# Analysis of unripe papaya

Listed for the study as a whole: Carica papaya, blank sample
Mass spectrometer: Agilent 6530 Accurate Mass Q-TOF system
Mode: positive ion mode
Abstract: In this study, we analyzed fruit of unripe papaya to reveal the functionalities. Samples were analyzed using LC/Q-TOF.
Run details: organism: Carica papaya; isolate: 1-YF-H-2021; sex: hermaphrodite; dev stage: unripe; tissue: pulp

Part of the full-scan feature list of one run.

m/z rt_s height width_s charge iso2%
414.358 2225 1.4e3 12 - -
759.568 2225 1.3e3 27 - -
447.348 2225 1.4e3 13 - -
421.320 2226 2.2e3 37 - -
628.374 2226 1.8e3 14 - -
656.551 2226 1.5e3 2 - -
854.609 2226 1.5e3 20 1 -
670.553 2226 1.4e3 7 - -
781.565 2226 2.0e3 2 - -
784.590 2226 1.8e3 2 - -
658.523 2226 1.5e3 8 - -
427.369 2227 2.8e3 2 - -
230.246 2227 1.4e3 8 - -
839.637 2227 1.4e3 15 - -
403.228 2227 1.3e3 2 - -
780.563 2227 3.4e3 13 - -
758.567 2227 2.7e3 17 - -
744.559 2227 1.3e3 12 - -
516.425 2228 1.4e3 2 - -
830.665 2228 2.5e3 29 - -
130.050 2228 2.3e3 31 - -
784.585 2228 2.2e3 13 1 -
656.541 2228 1.9e3 4 - -
399.234 2228 1.5e3 24 1 -
782.568 2228 3.8e3 10 1 -
679.506 2228 3.8e3 12 1 -
172.096 2228 2.4e3 4 - -
452.370 2228 2.3e3 1 - -
798.636 2228 2.0e3 14 - -
245.194 2228 1.4e3 4 - -
781.569 2229 2.1e3 4 - -
831.669 2229 1.4e3 28 - -
155.150 2229 1.3e3 12 - -
291.195 2229 2.4e3 10 - -
452.364 2229 2.3e3 7 - -
838.633 2229 2.0e3 33 - -
516.424 2229 1.5e3 6 - -
593.274 2230 4.1e3 6 - -
759.566 2230 1.7e3 15 - -
312.360 2230 1.6e3 59 - -
403.231 2230 1.3e3 12 - -
594.276 2231 1.7e3 6 - -
427.373 2231 3.7e3 31 - -
616.464 2231 1.4e3 4 - -
714.584 2231 1.3e3 13 - -
392.287 2232 2.5e3 50 - -
656.543 2232 1.6e3 2 - -
798.642 2232 1.6e3 2 - -
658.521 2232 1.5e3 7 - -
670.562 2232 1.3e3 5 - -
628.375 2233 1.7e3 8 - -
716.536 2233 1.4e3 2 - -
370.310 2233 1.7e3 1 - -
656.553 2233 1.7e3 4 - -
291.198 2235 1.4e3 3 - -
172.097 2235 2.7e3 50 - -
655.601 2235 1.8e3 29 - -
762.581 2235 1.4e3 1 - -
818.656 2235 2.8e3 31 - -
428.374 2235 1.3e3 2 - -
370.313 2236 2.0e3 5 - -
654.599 2236 4.0e3 30 - -
716.525 2236 1.8e3 16 - -
417.360 2236 1.5e3 18 - -
670.556 2237 1.4e3 13 - -
291.192 2237 1.6e3 4 - -
163.131 2238 3.2e3 53 - -
798.640 2238 1.9e3 19 - -
396.454 2238 1.3e3 8 - -
384.345 2239 2.2e3 14 1 -
782.571 2239 2.1e3 3 - -
338.339 2239 1.9e3 19 1 -
616.463 2239 1.6e3 16 1 -
628.378 2239 1.6e3 4 - -
291.195 2240 1.4e3 5 - -
452.358 2241 1.5e3 4 - -
780.596 2242 1.4e3 1 - -
122.095 2243 1.3e3 11 - -
444.386 2243 2.6e3 4 - -
489.399 2244 1.4e3 2 - -
658.517 2244 1.3e3 3 1 -
518.404 2245 1.3e3 9 - -
516.422 2245 1.4e3 13 - -
172.098 2246 2.0e3 5 - -
114.091 2246 1.8e3 20 - -
628.375 2246 1.5e3 3 - -
489.394 2246 1.9e3 27 - -
158.079 2246 1.3e3 3 - -
449.331 2247 1.3e3 15 - -
658.526 2247 1.3e3 2 - -
291.195 2248 1.7e3 11 - -
726.617 2249 1.6e3 30 - -
854.613 2249 1.5e3 10 1 -
812.562 2249 1.3e3 2 - -
628.374 2249 1.8e3 18 - -
684.561 2249 1.5e3 1 - -
684.568 2249 1.4e3 18 - -
460.358 2249 1.4e3 8 - -
616.459 2250 1.3e3 5 - -
427.372 2250 3.0e3 11 - -
